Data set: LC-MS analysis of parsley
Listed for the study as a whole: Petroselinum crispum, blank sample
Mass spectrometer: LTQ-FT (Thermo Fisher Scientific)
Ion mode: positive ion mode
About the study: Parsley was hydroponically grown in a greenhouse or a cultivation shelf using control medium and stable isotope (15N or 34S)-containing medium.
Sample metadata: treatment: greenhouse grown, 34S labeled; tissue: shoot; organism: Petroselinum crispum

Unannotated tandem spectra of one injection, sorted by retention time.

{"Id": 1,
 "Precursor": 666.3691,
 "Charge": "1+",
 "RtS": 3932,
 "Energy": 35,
 "productMz": [648.3843, 631.0889, 469.2309, 325.1428, 307.2673, 487.0519, 485.2759, 486.2443, 233.1340, 649.3931],
 "i": [100, 79, 78, 65, 18, 18, 11, 9, 8, 8]}

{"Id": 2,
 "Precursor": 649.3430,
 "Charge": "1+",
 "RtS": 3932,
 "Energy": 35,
 "productMz": [631.3080, 640.3293, 271.1620, 435.2626, 603.3869, 568.4234, 503.3530, 615.4610, 629.0988, 313.3487],
 "i": [100, 72, 66, 39, 33, 29, 27, 26, 26, 24]}

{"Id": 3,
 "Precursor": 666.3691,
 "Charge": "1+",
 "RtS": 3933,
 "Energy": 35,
 "productMz": [453.1223, 535.2692, 649.0477, 649.9539, 469.8690, 487.5923, 632.0366, 287.1335, 414.3972, 485.8481],
 "i": [100, 93, 80, 75, 69, 64, 59, 55, 46, 44]}

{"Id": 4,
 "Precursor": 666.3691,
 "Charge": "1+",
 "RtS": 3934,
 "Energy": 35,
 "productMz": [469.1842, 631.3651, 648.5601, 325.1874, 486.5543, 307.3022, 647.4366, 630.7455, 233.1512, 487.1935],
 "i": [100, 83, 69, 45, 31, 30, 22, 16, 12, 10]}

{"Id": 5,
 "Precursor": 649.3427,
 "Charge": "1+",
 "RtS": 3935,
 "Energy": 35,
 "productMz": [631.1563, 567.6688, 617.1876, 632.5536, 585.4465, 271.1725, 487.2132, 379.2476, 613.6263, 501.2062],
 "i": [100, 37, 28, 27, 20, 19, 18, 16, 16, 16]}

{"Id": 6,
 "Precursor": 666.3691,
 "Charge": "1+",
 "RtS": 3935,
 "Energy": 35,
 "productMz": [453.4200, 649.3809, 470.3151, 455.1782, 535.0271, 287.1478, 469.3632, 631.3295, 632.3403, 579.3453],
 "i": [100, 93, 92, 89, 77, 73, 49, 44, 43, 32]}

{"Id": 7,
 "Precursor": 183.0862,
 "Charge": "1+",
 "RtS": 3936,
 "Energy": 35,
 "productMz": [164.9771, 146.9834, 128.9538, 141.8962, 111.0208],
 "i": [100, 59, 10, 10, 3]}

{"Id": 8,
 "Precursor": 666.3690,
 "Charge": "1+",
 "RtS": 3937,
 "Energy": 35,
 "productMz": [649.3453, 453.3823, 470.3046, 632.4357, 287.1594, 648.2800, 234.1754, 455.3139, 650.6062, 631.7431],
 "i": [100, 57, 45, 29, 29, 26, 24, 19, 19, 14]}

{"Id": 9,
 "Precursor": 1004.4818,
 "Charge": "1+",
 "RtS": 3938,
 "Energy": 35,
 "productMz": [842.3069, 695.2840, 824.4127, 857.4379, 986.2896, 677.3092],
 "i": [100, 49, 13, 7, 5, 4]}

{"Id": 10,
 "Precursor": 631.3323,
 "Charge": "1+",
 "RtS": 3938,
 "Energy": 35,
 "productMz": [451.1795, 415.3448, 307.2923, 433.3111, 323.3321, 215.1241, 349.2675, 613.3737, 469.2992, 233.1719],
 "i": [100, 87, 76, 70, 36, 33, 30, 30, 28, 25]}

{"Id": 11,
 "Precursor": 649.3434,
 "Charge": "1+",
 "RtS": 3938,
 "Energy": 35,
 "productMz": [632.3735, 509.4227, 271.0181, 569.4003, 618.3179, 375.2518, 606.5389, 597.2397, 424.0871, 516.1661],
 "i": [100, 35, 31, 30, 23, 19, 19, 16, 14, 14]}

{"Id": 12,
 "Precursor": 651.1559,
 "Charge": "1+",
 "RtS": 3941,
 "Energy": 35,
 "productMz": [271.0450, 519.1098, 565.0529, 433.1047, 475.1593],
 "i": [100, 65, 6, 4, 3]}

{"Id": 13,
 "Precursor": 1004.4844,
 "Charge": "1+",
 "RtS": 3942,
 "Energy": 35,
 "productMz": [842.3591, 695.4375, 841.7396, 824.3190, 857.2688, 694.7937, 677.4724, 767.4874, 806.2960, 713.3336],
 "i": [100, 47, 25, 20, 11, 10, 5, 4, 3, 3]}

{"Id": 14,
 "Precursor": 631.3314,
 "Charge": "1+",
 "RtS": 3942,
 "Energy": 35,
 "productMz": [451.3466, 415.3456, 307.3360, 433.3088, 341.2570, 349.2994, 613.2646, 391.1226, 323.2299, 469.3041],
 "i": [100, 97, 78, 67, 41, 29, 26, 26, 26, 21]}

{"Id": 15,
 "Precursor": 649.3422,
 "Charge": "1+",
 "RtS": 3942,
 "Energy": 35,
 "productMz": [632.2995, 271.0954, 633.5203, 602.5886, 520.3502, 486.6539, 542.7911, 398.1469, 509.1940, 589.3251],
 "i": [100, 80, 73, 37, 29, 29, 27, 26, 24, 23]}

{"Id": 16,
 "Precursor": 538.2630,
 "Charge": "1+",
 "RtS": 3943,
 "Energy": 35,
 "productMz": [374.1523, 356.3137, 372.2708],
 "i": [100, 8, 4]}

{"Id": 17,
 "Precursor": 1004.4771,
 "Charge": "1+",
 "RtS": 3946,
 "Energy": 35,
 "productMz": [842.5289, 695.3016, 841.8958, 824.3734, 857.4250, 986.3904, 677.4804, 713.2986, 823.6736, 767.4562],
 "i": [100, 66, 50, 20, 10, 7, 5, 4, 4, 4]}

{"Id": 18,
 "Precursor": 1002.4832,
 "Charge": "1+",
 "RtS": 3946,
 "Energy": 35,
 "productMz": [840.3026, 693.4031, 822.4092, 855.2819, 675.4743, 765.4602, 984.4104, 927.3749],
 "i": [100, 46, 13, 10, 5, 5, 4, 3]}

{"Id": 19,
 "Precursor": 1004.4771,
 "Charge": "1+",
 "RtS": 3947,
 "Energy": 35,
 "productMz": [843.3762, 696.3852, 842.2866, 695.3361, 825.3997, 858.3628, 824.5210, 987.1293],
 "i": [100, 42, 17, 17, 15, 10, 5, 3]}

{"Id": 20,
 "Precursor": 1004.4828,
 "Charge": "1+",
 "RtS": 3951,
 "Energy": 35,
 "productMz": [843.4426, 696.3560, 842.3927, 695.3899, 825.4828, 858.3899, 678.4495, 987.2859, 807.4325, 824.1782],
 "i": [100, 43, 28, 20, 16, 9, 6, 6, 5, 3]}

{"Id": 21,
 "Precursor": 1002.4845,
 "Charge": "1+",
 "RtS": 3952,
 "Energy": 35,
 "productMz": [840.4374, 693.4733, 822.3778, 855.2278, 839.8243, 675.4235, 804.4506, 984.2871, 765.4426, 711.4106],
 "i": [100, 51, 16, 9, 6, 5, 4, 4, 4, 4]}

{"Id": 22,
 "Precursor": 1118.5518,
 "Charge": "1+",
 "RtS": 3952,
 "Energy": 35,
 "productMz": [956.4447, 794.2957, 955.7458, 705.4893, 920.2747, 1082.6106, 902.2759, 818.4978, 1100.3833, 776.3550],
 "i": [100, 78, 14, 9, 7, 6, 5, 4, 3, 3]}

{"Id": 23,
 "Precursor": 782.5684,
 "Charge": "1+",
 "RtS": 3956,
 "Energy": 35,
 "productMz": [651.2043, 502.4001, 519.1089, 520.3789, 403.2332, 599.8911, 740.2302, 503.3407, 695.5483, 488.5760],
 "i": [100, 80, 50, 47, 38, 30, 26, 21, 20, 20]}

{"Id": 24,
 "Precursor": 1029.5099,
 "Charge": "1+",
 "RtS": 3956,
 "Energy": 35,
 "productMz": [867.3152, 738.4010, 900.4496, 592.3834, 866.5883, 737.6185, 849.2863, 899.7148, 954.3818, 792.4890],
 "i": [100, 73, 51, 24, 12, 11, 7, 6, 5, 4]}

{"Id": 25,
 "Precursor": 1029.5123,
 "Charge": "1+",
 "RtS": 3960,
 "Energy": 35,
 "productMz": [867.4207, 738.3661, 900.4133, 592.4155, 849.2532, 737.4990, 954.5009, 780.2687, 792.4481],
 "i": [100, 68, 61, 19, 11, 6, 5, 4, 4]}

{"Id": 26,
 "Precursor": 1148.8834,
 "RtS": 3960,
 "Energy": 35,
 "productMz": [961.5983, 926.1012, 876.5967, 826.9772, 622.5295, 962.4921, 912.1826, 869.7710, 819.7853, 686.8365],
 "i": [100, 83, 58, 52, 14, 11, 10, 10, 10, 9]}

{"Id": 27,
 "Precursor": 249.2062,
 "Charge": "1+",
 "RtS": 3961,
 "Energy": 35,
 "productMz": [173.0041, 114.8615, 231.0513, 116.9565, 174.9290, 100.8949, 202.9935],
 "i": [100, 31, 20, 17, 10, 5, 3]}

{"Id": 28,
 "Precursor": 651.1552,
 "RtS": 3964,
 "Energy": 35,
 "productMz": [271.0935, 519.1339, 565.0405, 433.0511, 475.2529],
 "i": [100, 68, 7, 6, 4]}

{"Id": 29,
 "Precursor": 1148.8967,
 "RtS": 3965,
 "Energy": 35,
 "productMz": [961.6079, 926.4545, 876.3989, 877.0594, 770.5762, 827.5343, 925.7522, 826.9032, 962.5757, 820.2694],
 "i": [100, 55, 36, 32, 28, 27, 19, 18, 17, 15]}

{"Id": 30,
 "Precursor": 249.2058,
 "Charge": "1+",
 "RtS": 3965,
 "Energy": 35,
 "productMz": [173.0463, 114.9219, 230.9832, 175.0092, 116.8972, 100.8832, 132.9093, 191.0839],
 "i": [100, 29, 19, 12, 10, 7, 4, 3]}

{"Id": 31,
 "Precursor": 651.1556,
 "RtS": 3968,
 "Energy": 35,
 "productMz": [271.0502, 519.0527, 565.1091, 475.1356, 433.1262, 403.1572],
 "i": [100, 63, 6, 5, 4, 3]}

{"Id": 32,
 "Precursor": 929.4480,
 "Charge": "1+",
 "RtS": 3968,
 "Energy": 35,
 "productMz": [767.3676, 678.3222, 749.4178, 644.4857, 875.5016, 893.5306],
 "i": [100, 15, 10, 5, 5, 4]}

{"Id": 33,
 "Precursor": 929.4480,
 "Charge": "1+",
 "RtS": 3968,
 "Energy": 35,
 "productMz": [768.4299, 767.3098, 679.3825, 750.4101, 876.3929, 678.1955, 645.4326, 894.5162, 912.4221, 792.4575],
 "i": [100, 19, 17, 9, 6, 5, 5, 4, 3, 3]}

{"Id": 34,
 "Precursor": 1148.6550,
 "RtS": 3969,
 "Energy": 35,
 "productMz": [961.6973, 926.3063, 876.4968, 826.9374, 911.9626, 867.7432, 770.3994, 820.0316, 962.5170, 938.3079],
 "i": [100, 64, 62, 42, 22, 21, 15, 14, 11, 11]}

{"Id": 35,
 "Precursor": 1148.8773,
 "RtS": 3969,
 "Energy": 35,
 "productMz": [961.5471, 876.6196, 926.0537, 826.8762, 770.5690, 912.1409, 926.8749, 962.5637, 827.6310, 820.1659],
 "i": [100, 75, 64, 35, 23, 16, 15, 11, 9, 8]}

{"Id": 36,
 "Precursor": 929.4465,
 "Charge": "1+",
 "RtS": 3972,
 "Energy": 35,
 "productMz": [767.2672, 678.4409, 749.3839, 644.3019, 875.4603, 893.3924],
 "i": [100, 14, 10, 7, 5, 4]}

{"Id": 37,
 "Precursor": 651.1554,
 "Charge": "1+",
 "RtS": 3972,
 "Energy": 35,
 "productMz": [271.0751, 519.2158, 433.1128, 565.1384],
 "i": [100, 66, 6, 6]}

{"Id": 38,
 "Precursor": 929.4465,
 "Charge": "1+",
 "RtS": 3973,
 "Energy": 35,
 "productMz": [768.4290, 767.5060, 679.3898, 750.3300, 876.3839, 894.3622, 678.4518, 645.3632, 792.5570],
 "i": [100, 22, 16, 12, 8, 6, 6, 5, 3]}

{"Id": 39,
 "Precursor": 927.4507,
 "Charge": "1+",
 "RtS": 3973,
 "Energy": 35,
 "productMz": [765.3938, 676.4266, 747.4570, 644.3172, 873.4429, 891.3981, 909.5440],
 "i": [100, 16, 11, 8, 4, 4, 3]}

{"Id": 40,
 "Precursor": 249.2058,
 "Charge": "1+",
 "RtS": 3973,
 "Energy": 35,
 "productMz": [172.9998, 114.8552, 231.1116, 116.9565, 174.9190, 100.8682],
 "i": [100, 33, 20, 11, 9, 6]}

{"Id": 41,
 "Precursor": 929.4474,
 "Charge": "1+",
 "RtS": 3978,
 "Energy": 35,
 "productMz": [767.4109, 678.4843, 644.4293, 749.4270, 875.3328, 893.5811, 677.8553],
 "i": [100, 13, 7, 7, 5, 4, 3]}

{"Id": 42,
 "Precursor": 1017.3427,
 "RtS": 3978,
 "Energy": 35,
 "productMz": [854.3412, 307.9653, 998.2656, 855.3558, 887.4274, 836.3966, 725.4100, 689.5266, 999.2610, 837.4276],
 "i": [100, 72, 42, 38, 31, 28, 24, 21, 17, 15]}

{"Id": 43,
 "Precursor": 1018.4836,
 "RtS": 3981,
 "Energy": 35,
 "productMz": [856.1740, 310.0895, 1000.2898, 838.2484, 889.3470, 727.1825, 820.4080, 691.3646, 709.0216, 943.4073],
 "i": [100, 33, 26, 19, 16, 15, 11, 9, 9, 7]}

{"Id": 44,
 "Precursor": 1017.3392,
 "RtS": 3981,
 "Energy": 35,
 "productMz": [854.2507, 308.1759, 855.4452, 725.2623, 836.3436, 887.2103, 998.3250, 529.3081, 941.3585, 689.2121],
 "i": [100, 33, 23, 22, 22, 20, 17, 11, 9, 8]}

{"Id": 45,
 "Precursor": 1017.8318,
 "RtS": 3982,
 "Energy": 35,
 "productMz": [855.4653, 854.8130, 308.0033, 999.2911, 888.4567, 690.3837, 708.4923, 837.2312, 998.1271, 981.6213],
 "i": [100, 80, 77, 57, 40, 39, 38, 38, 27, 23]}

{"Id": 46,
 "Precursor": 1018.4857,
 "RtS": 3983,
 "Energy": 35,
 "productMz": [856.1879, 310.0792, 1000.3372, 889.2341, 838.4543, 727.2531, 820.3049, 871.3831, 709.3683, 529.3871],
 "i": [100, 41, 37, 24, 23, 21, 14, 11, 9, 8]}

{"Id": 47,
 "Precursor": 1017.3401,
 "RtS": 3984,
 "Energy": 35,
 "productMz": [854.3540, 307.9691, 998.3853, 836.3833, 887.2266, 707.3103, 725.3508, 529.3452, 855.4426, 999.4761],
 "i": [100, 41, 29, 20, 19, 14, 14, 11, 11, 10]}

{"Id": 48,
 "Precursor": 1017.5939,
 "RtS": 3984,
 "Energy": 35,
 "productMz": [999.3372, 855.1842, 308.1703, 837.3435, 888.1418, 690.5941, 855.8663, 854.1409, 708.5212, 942.5422],
 "i": [100, 88, 52, 46, 31, 30, 18, 15, 15, 15]}

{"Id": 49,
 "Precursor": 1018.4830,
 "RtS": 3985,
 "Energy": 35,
 "productMz": [856.3003, 310.2090, 1000.3472, 838.2760, 855.4305, 889.1588, 820.5402, 727.2917, 461.3200, 529.3613],
 "i": [100, 48, 39, 29, 28, 27, 13, 11, 10, 10]}

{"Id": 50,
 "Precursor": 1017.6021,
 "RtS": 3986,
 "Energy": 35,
 "productMz": [855.2516, 308.1492, 999.3461, 837.3715, 690.5413, 836.5922, 888.2616, 819.4532, 309.2019, 708.3865],
 "i": [100, 73, 38, 29, 26, 21, 21, 20, 20, 17]}

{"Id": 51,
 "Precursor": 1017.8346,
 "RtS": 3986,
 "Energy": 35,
 "productMz": [855.4314, 999.3994, 308.0563, 837.2185, 726.3185, 854.4182, 970.9297, 888.3254, 309.1197, 981.0214],
 "i": [100, 48, 35, 26, 24, 23, 21, 17, 17, 16]}

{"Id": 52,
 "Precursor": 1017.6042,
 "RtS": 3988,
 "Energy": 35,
 "productMz": [855.4053, 999.2034, 837.3590, 888.2657, 854.3755, 308.1016, 819.4255, 981.1105, 726.0538, 942.4866],
 "i": [100, 54, 49, 31, 27, 24, 22, 20, 15, 15]}

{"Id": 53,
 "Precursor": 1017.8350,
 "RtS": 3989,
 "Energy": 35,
 "productMz": [855.3619, 999.3340, 308.0778, 837.4536, 888.2141, 530.4257, 854.2585, 769.0649, 636.3580, 819.3601],
 "i": [100, 51, 49, 33, 28, 14, 13, 11, 10, 9]}

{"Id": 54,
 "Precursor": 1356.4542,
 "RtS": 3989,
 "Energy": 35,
 "productMz": [1198.3054, 1247.2356, 1247.9043, 1231.8406, 1183.4355, 1218.7631, 1303.9752, 1154.6974, 1338.0809, 570.3718],
 "i": [100, 40, 27, 27, 21, 16, 15, 9, 9, 8]}

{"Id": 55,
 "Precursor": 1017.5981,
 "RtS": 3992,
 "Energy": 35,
 "productMz": [855.3866, 999.3766, 837.2085, 308.1553, 888.1179, 708.3708, 942.3888, 854.5177, 707.6306, 870.4685],
 "i": [100, 55, 49, 39, 25, 25, 24, 23, 12, 11]}

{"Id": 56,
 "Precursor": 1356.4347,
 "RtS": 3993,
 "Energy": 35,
 "productMz": [1198.2856, 1247.4846, 1232.2313, 1183.4153, 1303.6301, 1304.4811, 570.4403, 1218.7316, 1219.5000, 1192.4280],
 "i": [100, 56, 25, 16, 12, 11, 10, 9, 9, 8]}

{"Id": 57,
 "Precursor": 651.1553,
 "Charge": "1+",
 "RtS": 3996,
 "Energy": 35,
 "productMz": [271.0729, 519.1240, 565.0983, 433.1149, 403.1440],
 "i": [100, 62, 6, 4, 4]}

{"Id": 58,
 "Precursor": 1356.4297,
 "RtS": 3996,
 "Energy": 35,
 "productMz": [1198.2913, 1247.4229, 1231.8436, 1183.3989, 1304.0266, 570.3729, 1154.9143, 1248.2163, 1338.1162, 1218.6182],
 "i": [100, 58, 27, 17, 15, 12, 10, 9, 9, 9]}

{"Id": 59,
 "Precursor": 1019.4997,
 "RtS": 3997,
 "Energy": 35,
 "productMz": [857.2645, 309.9388, 1001.4763, 839.3434, 856.1992, 890.2871, 821.4965, 727.8613, 944.5714, 710.0083],
 "i": [100, 44, 33, 32, 26, 21, 16, 15, 15, 14]}

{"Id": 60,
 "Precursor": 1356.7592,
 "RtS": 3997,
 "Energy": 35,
 "productMz": [1198.4392, 1247.9287, 1232.0547, 1247.2413, 1219.0056, 1183.8364, 1304.4144, 570.5265, 1303.4927, 1297.4788],
 "i": [100, 34, 29, 26, 11, 11, 8, 8, 8, 7]}

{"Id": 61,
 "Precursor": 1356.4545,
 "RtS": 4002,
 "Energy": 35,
 "productMz": [1198.3152, 1247.4182, 1231.9855, 1183.4153, 1304.2424, 1192.3123, 570.4812, 1219.4858, 1218.7726, 1303.3718],
 "i": [100, 62, 30, 18, 13, 12, 11, 9, 9, 8]}

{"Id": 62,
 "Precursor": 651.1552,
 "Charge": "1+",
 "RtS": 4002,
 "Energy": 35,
 "productMz": [271.0345, 519.1678, 565.1903, 433.0502, 403.2709],
 "i": [100, 66, 6, 5, 4]}

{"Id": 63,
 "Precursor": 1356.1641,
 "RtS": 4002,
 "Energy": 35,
 "productMz": [1198.1958, 1247.3699, 1231.9207, 1303.4839, 1269.4945, 1218.7059, 1337.8413, 1297.4163, 1192.3721, 1183.2395],
 "i": [100, 73, 41, 17, 15, 14, 12, 10, 10, 9]}

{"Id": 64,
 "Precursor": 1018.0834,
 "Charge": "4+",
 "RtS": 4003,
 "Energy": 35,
 "productMz": [855.2328, 999.4104, 308.1252, 970.6160, 888.3738, 878.8468, 1155.8889, 707.2268, 309.2332, 837.4434],
 "i": [100, 42, 40, 21, 19, 18, 18, 15, 15, 15]}

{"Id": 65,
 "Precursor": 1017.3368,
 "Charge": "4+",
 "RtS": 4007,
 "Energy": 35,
 "productMz": [854.2722, 308.0981, 836.2347, 855.2686, 999.9399, 998.2648, 725.3708, 999.1901, 529.4467, 461.4358],
 "i": [100, 59, 37, 34, 33, 24, 22, 22, 17, 17]}

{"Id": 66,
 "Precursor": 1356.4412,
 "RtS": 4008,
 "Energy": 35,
 "productMz": [1198.3240, 1247.4729, 1231.9617, 1183.3777, 1219.3711, 1304.4307, 1337.9337, 570.4476, 1297.2948, 1248.4735],
 "i": [100, 45, 30, 18, 9, 9, 8, 7, 7, 7]}

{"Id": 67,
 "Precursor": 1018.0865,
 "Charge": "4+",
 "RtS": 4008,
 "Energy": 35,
 "productMz": [855.2943, 308.1309, 854.5099, 1156.6318, 999.3962, 837.2837, 1000.4070, 1064.0032, 970.7424, 1155.9625],
 "i": [100, 87, 80, 78, 68, 65, 60, 60, 54, 53]}

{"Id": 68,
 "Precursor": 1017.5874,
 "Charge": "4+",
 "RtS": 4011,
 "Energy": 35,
 "productMz": [855.3353, 999.3074, 1225.8184, 837.1478, 1155.9783, 1063.6118, 308.2471, 887.9363, 993.3577, 726.6324],
 "i": [100, 78, 49, 44, 43, 41, 40, 35, 33, 30]}

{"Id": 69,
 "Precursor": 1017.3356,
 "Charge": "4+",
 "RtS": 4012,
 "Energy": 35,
 "productMz": [854.2512, 308.1999, 725.1102, 998.5303, 461.2617, 1000.9426, 855.3585, 999.5647, 837.3811, 997.7281],
 "i": [100, 57, 21, 18, 14, 14, 14, 13, 12, 11]}

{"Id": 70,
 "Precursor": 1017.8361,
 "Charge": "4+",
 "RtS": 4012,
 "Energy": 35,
 "productMz": [855.2446, 999.3579, 1155.4357, 308.0681, 879.2919, 878.4950, 1156.1334, 1268.9973, 1198.2699, 708.5179],
 "i": [100, 73, 44, 36, 32, 32, 29, 21, 21, 18]}

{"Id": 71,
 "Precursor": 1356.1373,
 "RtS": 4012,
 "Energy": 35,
 "productMz": [1198.1890, 1247.1348, 1231.7332, 1247.8801, 1183.2578, 1218.6521, 1303.2522, 1303.8569, 570.4211, 1192.2100],
 "i": [100, 40, 35, 27, 19, 14, 13, 10, 9, 8]}

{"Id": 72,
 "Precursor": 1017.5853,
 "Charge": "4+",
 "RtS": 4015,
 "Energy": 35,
 "productMz": [855.4629, 1082.1602, 999.2959, 1001.1785, 854.6553, 708.3783, 878.6246, 308.0969, 925.4186, 713.4263],
 "i": [100, 50, 46, 36, 30, 29, 28, 27, 26, 22]}

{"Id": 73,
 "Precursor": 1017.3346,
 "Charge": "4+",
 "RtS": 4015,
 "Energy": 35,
 "productMz": [854.2572, 308.0968, 725.2754, 836.2169, 887.3173, 1000.0200, 855.4110, 998.5895, 947.0555, 819.5812],
 "i": [100, 51, 36, 30, 24, 23, 22, 21, 20, 10]}

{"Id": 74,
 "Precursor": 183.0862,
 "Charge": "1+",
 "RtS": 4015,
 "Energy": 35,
 "productMz": [164.9262, 146.9814, 129.0217, 141.8998, 68.9608, 111.0136],
 "i": [100, 62, 10, 9, 4, 4]}

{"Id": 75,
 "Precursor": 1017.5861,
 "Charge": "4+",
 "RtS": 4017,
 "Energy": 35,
 "productMz": [855.3346, 1000.4148, 999.1682, 1192.2209, 308.1087, 1154.7625, 1324.1881, 955.5449, 853.3492, 996.1095],
 "i": [100, 47, 37, 29, 27, 24, 19, 17, 17, 15]}

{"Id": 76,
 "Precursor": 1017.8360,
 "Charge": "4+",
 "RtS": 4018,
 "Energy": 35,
 "productMz": [970.7722, 1155.4404, 878.8396, 855.6301, 308.1161, 765.7656, 854.6705, 1001.0190, 1119.9875, 957.9380],
 "i": [100, 99, 90, 47, 46, 46, 43, 43, 41, 40]}

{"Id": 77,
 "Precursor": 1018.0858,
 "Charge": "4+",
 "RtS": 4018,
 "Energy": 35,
 "productMz": [1183.8770, 879.1200, 1063.9487, 1154.9226, 879.7885, 855.3207, 971.3109, 1248.1405, 1155.8096, 1247.1743],
 "i": [100, 61, 59, 58, 52, 52, 52, 48, 48, 45]}

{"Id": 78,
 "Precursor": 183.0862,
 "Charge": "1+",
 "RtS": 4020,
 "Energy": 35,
 "productMz": [164.9567, 146.9843, 129.0118, 141.8776, 110.9473, 68.9280, 99.0203],
 "i": [100, 62, 10, 10, 4, 4, 3]}

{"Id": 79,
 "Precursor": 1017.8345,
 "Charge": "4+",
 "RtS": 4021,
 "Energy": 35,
 "productMz": [1155.8530, 970.6333, 855.1898, 1268.9324, 765.5515, 999.1833, 851.4360, 1076.6525, 1218.6848, 878.8997],
 "i": [100, 70, 54, 49, 44, 43, 42, 42, 40, 38]}

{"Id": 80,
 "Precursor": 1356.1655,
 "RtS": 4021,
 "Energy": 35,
 "productMz": [1198.1066, 1247.4257, 1231.8945, 1303.7053, 570.5087, 1337.9351, 1304.3988, 1154.7296, 1219.2722, 1183.1965],
 "i": [100, 79, 36, 18, 13, 12, 11, 10, 9, 9]}

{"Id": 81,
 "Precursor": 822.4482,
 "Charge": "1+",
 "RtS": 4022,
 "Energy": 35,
 "productMz": [607.3271, 765.8080, 463.2422, 769.0080, 790.4888, 445.5255, 589.1885, 733.1784, 750.9729, 716.8165],
 "i": [100, 27, 23, 19, 9, 7, 6, 6, 5, 5]}

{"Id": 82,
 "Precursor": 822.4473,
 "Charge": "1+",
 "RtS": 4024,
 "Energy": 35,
 "productMz": [607.3606, 463.2745, 769.1443, 765.4860, 786.7073, 445.3505, 784.2722, 589.5359, 766.1640, 778.1948],
 "i": [100, 37, 24, 21, 15, 11, 11, 10, 10, 6]}

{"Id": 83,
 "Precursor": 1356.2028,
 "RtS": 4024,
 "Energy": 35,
 "productMz": [1198.1489, 1247.3899, 1231.8906, 1303.7808, 1183.1095, 1218.9132, 570.5466, 1154.8240, 1192.3483, 1338.0659],
 "i": [100, 76, 36, 17, 15, 15, 11, 11, 10, 9]}

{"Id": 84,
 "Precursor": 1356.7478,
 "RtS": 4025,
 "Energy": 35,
 "productMz": [1198.4431, 1247.4943, 1232.0272, 1183.4595, 1303.5536, 1304.3761, 570.5684, 1248.3508, 1218.7748, 1219.5457],
 "i": [100, 46, 29, 11, 11, 10, 9, 9, 7, 6]}

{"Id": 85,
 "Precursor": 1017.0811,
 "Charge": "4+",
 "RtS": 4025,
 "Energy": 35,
 "productMz": [854.4008, 998.5212, 707.3125, 1000.6982, 308.1247, 836.0006, 975.9158, 887.2794, 469.5244, 725.7258],
 "i": [100, 52, 36, 35, 34, 30, 27, 18, 17, 16]}

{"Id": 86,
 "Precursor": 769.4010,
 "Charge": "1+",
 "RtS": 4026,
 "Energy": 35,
 "productMz": [751.2977, 607.4404, 269.2910, 445.3441, 251.3027, 463.2975, 609.5689, 557.2517, 428.9236, 732.8889],
 "i": [100, 54, 12, 12, 9, 8, 8, 7, 7, 7]}

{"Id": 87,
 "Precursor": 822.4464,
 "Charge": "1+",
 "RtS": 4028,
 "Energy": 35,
 "productMz": [607.4284, 463.3293, 751.4604, 445.4006, 786.7255, 801.0029, 769.6218, 762.0582, 571.5305, 765.4523],
 "i": [100, 32, 17, 15, 13, 7, 6, 5, 4, 4]}

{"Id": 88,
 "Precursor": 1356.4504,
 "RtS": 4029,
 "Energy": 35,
 "productMz": [1198.2755, 1247.6184, 1231.8971, 1303.8705, 1183.0845, 1154.9626, 1192.4866, 1218.7007, 570.3765, 1297.1494],
 "i": [100, 67, 30, 22, 10, 9, 7, 7, 7, 6]}

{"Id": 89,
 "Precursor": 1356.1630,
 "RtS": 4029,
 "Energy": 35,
 "productMz": [1198.1853, 1247.1664, 1231.8782, 1247.7999, 1303.9746, 1192.4377, 1183.2032, 1218.6744, 570.4315, 1338.0768],
 "i": [100, 50, 31, 24, 17, 15, 13, 13, 12, 11]}

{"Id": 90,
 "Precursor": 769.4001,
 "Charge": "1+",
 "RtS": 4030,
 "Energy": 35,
 "productMz": [751.3036, 463.4365, 607.3935, 715.4664, 733.2770, 529.2836, 395.3606, 619.4908, 413.3254, 637.5405],
 "i": [100, 45, 44, 21, 20, 12, 11, 10, 10, 10]}

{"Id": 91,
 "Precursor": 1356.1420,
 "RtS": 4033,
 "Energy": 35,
 "productMz": [1198.1730, 1247.3308, 1231.7959, 1303.9580, 1183.2656, 1218.8335, 1192.1981, 1338.4807, 1154.7842, 570.3260],
 "i": [100, 71, 27, 19, 16, 14, 13, 11, 11, 10]}

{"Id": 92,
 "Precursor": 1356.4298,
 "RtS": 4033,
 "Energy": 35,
 "productMz": [1198.2996, 1247.2253, 1231.8339, 1247.9194, 1218.9835, 1303.6467, 1304.3923, 1192.3655, 1297.1870, 1183.1132],
 "i": [100, 40, 33, 29, 16, 13, 12, 11, 10, 10]}

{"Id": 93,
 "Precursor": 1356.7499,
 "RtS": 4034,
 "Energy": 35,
 "productMz": [1198.4238, 1247.9647, 1231.9584, 1247.1316, 1219.0060, 1304.3920, 1303.5355, 1154.8418, 1183.9041, 1183.1709],
 "i": [100, 44, 25, 24, 13, 12, 9, 8, 8, 8]}

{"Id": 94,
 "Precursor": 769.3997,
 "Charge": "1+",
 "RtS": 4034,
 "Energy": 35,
 "productMz": [751.3383, 607.4081, 463.3416, 589.4490, 662.5761, 733.4016, 680.3184, 267.2996, 599.1572, 661.7932],
 "i": [100, 66, 26, 18, 12, 11, 11, 8, 8, 7]}

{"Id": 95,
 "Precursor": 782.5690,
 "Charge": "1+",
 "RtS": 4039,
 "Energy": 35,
 "productMz": [502.4530, 520.4376, 764.5163, 569.8734, 453.2811, 706.0463, 570.4849, 589.4769, 623.4651, 641.7201],
 "i": [100, 39, 21, 14, 9, 7, 6, 6, 5, 5]}

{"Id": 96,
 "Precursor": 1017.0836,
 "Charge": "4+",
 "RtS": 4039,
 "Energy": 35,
 "productMz": [855.4552, 970.4690, 999.3252, 879.2786, 765.1475, 1183.5223, 543.3349, 1251.3440, 854.0582, 1147.2175],
 "i": [100, 60, 58, 55, 46, 45, 43, 43, 42, 41]}

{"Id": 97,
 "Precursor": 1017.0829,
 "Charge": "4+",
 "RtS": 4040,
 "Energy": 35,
 "productMz": [998.4679, 854.3766, 821.8428, 972.6307, 778.5462, 835.7789, 855.4755, 674.7314, 769.9186, 308.1304],
 "i": [100, 91, 78, 74, 64, 62, 59, 58, 56, 54]}

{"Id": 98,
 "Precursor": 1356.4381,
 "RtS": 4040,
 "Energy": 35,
 "productMz": [1198.4132, 1247.8575, 1247.1356, 1231.7549, 1303.5300, 570.5045, 1218.9788, 1304.4962, 1297.2914, 1183.6714],
 "i": [100, 38, 38, 25, 13, 12, 10, 9, 9, 7]}

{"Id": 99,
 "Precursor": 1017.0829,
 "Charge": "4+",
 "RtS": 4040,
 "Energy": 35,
 "productMz": [971.3439, 1156.2578, 1063.6228, 879.1743, 1120.2507, 1120.9579, 765.8400, 970.5024, 1155.3740, 1248.0911],
 "i": [100, 90, 83, 83, 68, 61, 58, 54, 49, 48]}

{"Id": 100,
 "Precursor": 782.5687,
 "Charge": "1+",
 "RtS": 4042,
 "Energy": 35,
 "productMz": [502.3677, 520.3304, 764.3437, 569.4502, 453.4644, 738.5492, 763.0671, 506.1456, 532.4046, 530.2799],
 "i": [100, 60, 29, 28, 18, 13, 7, 7, 6, 5]}

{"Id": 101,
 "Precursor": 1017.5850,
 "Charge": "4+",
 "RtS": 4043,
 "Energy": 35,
 "productMz": [1247.6172, 855.2854, 1268.7117, 1212.0571, 999.5795, 721.3409, 1156.2935, 1120.2161, 970.9467, 308.1344],
 "i": [100, 53, 51, 41, 41, 38, 35, 31, 30, 29]}

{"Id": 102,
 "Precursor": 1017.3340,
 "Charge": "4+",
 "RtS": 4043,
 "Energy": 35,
 "productMz": [853.9899, 854.7898, 998.6445, 1119.9911, 972.8149, 970.8615, 461.6140, 914.2139, 887.3171, 1001.8552],
 "i": [100, 80, 69, 53, 42, 41, 40, 38, 36, 34]}

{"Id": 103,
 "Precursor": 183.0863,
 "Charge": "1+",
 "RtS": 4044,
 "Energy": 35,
 "productMz": [164.9525, 146.9768, 129.0379, 141.8568, 68.9647],
 "i": [100, 59, 11, 10, 4]}

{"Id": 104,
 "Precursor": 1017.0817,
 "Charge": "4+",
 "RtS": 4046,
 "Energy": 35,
 "productMz": [1268.5347, 1154.5936, 855.3069, 765.7437, 914.1949, 1063.5149, 999.2871, 764.9820, 998.1809, 1146.4963],
 "i": [100, 77, 77, 67, 56, 55, 40, 39, 38, 30]}

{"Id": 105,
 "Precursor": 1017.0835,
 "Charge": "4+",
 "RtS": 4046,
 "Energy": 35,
 "productMz": [854.3152, 998.4287, 1063.5021, 855.3550, 1174.2107, 970.7080, 545.4125, 1182.9578, 519.2860, 857.4847],
 "i": [100, 70, 57, 54, 41, 34, 27, 26, 22, 20]}

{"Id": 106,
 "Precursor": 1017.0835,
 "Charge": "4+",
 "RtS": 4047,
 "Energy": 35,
 "productMz": [1120.4081, 970.7910, 765.5577, 914.0049, 1212.3682, 1183.4031, 878.6062, 1156.1588, 1269.2391, 1219.3456],
 "i": [100, 81, 76, 50, 43, 41, 40, 38, 33, 29]}

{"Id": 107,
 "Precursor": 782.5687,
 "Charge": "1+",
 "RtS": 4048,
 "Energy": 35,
 "productMz": [651.2076, 519.1954, 520.5043, 521.4039, 503.4659, 621.1343, 455.4998, 271.0435, 599.9664, 379.0210],
 "i": [100, 72, 64, 45, 28, 24, 21, 20, 20, 14]}

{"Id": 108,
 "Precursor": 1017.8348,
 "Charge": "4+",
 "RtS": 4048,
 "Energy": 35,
 "productMz": [878.6774, 970.5156, 1247.4734, 1155.4595, 999.0393, 1156.1582, 777.8504, 1063.5188, 971.3970, 462.4736],
 "i": [100, 77, 73, 63, 36, 36, 34, 34, 28, 26]}

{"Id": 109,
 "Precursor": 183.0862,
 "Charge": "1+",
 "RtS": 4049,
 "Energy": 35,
 "productMz": [164.9508, 146.9264, 128.9874, 142.0216, 68.9676, 110.9633],
 "i": [100, 61, 10, 8, 4, 4]}

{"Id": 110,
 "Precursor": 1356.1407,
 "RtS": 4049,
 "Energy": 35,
 "productMz": [1198.1191, 1247.3751, 1231.8092, 1218.9285, 1183.1895, 570.6174, 1192.2827, 1297.0111, 1303.7021, 1154.9681],
 "i": [100, 70, 35, 19, 16, 11, 11, 10, 10, 7]}

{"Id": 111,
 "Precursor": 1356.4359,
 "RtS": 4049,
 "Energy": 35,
 "productMz": [1198.2883, 1247.2124, 1231.9465, 1247.8357, 1218.9615, 1183.1516, 570.4109, 1338.0823, 1183.8237, 1192.6688],
 "i": [100, 34, 31, 28, 11, 9, 9, 9, 8, 8]}

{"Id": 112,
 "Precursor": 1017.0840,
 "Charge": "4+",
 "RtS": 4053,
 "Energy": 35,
 "productMz": [970.6744, 878.8558, 1063.7063, 778.2877, 1156.0386, 1064.3232, 855.2122, 1155.2151, 1247.2142, 1076.7874],
 "i": [100, 60, 58, 37, 36, 33, 32, 28, 27, 25]}

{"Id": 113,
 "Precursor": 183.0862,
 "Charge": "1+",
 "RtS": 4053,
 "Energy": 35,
 "productMz": [164.9829, 146.9760, 128.9545, 141.9333, 68.9570, 99.0008],
 "i": [100, 61, 11, 8, 4, 3]}

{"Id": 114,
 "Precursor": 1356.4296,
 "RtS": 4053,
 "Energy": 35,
 "productMz": [1198.2521, 1247.4843, 1231.9679, 1303.4015, 1192.4287, 1218.9169, 1304.2288, 1248.4552, 570.3297, 1183.2219],
 "i": [100, 50, 27, 10, 9, 9, 9, 9, 9, 6]}

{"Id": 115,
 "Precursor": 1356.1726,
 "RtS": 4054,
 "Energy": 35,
 "productMz": [1198.1831, 1247.3695, 1231.7747, 1218.8762, 1303.4207, 570.4409, 1183.7791, 1183.1008, 1154.9485, 1338.2909],
 "i": [100, 64, 30, 20, 16, 13, 12, 10, 9, 7]}

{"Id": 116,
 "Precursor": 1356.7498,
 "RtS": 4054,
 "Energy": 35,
 "productMz": [1198.3715, 1247.9333, 1232.0603, 1247.1595, 1304.0295, 1219.3110, 1183.3811, 1297.3022, 570.3641, 1338.7006],
 "i": [100, 49, 41, 21, 20, 14, 13, 11, 10, 8]}

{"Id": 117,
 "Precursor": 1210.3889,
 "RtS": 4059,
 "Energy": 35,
 "productMz": [1047.4282, 1054.4111, 1168.9418, 1102.9807, 1162.7037, 1161.3356, 1163.3855, 809.4664, 1116.5638, 1080.1173],
 "i": [100, 68, 65, 57, 33, 32, 30, 29, 25, 25]}

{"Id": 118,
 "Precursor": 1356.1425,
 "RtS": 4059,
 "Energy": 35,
 "productMz": [1198.1786, 1247.3749, 1231.9189, 1218.8864, 1303.6648, 570.5343, 1338.1152, 1154.9429, 1183.1890, 1297.3588],
 "i": [100, 74, 38, 19, 18, 13, 11, 11, 10, 9]}
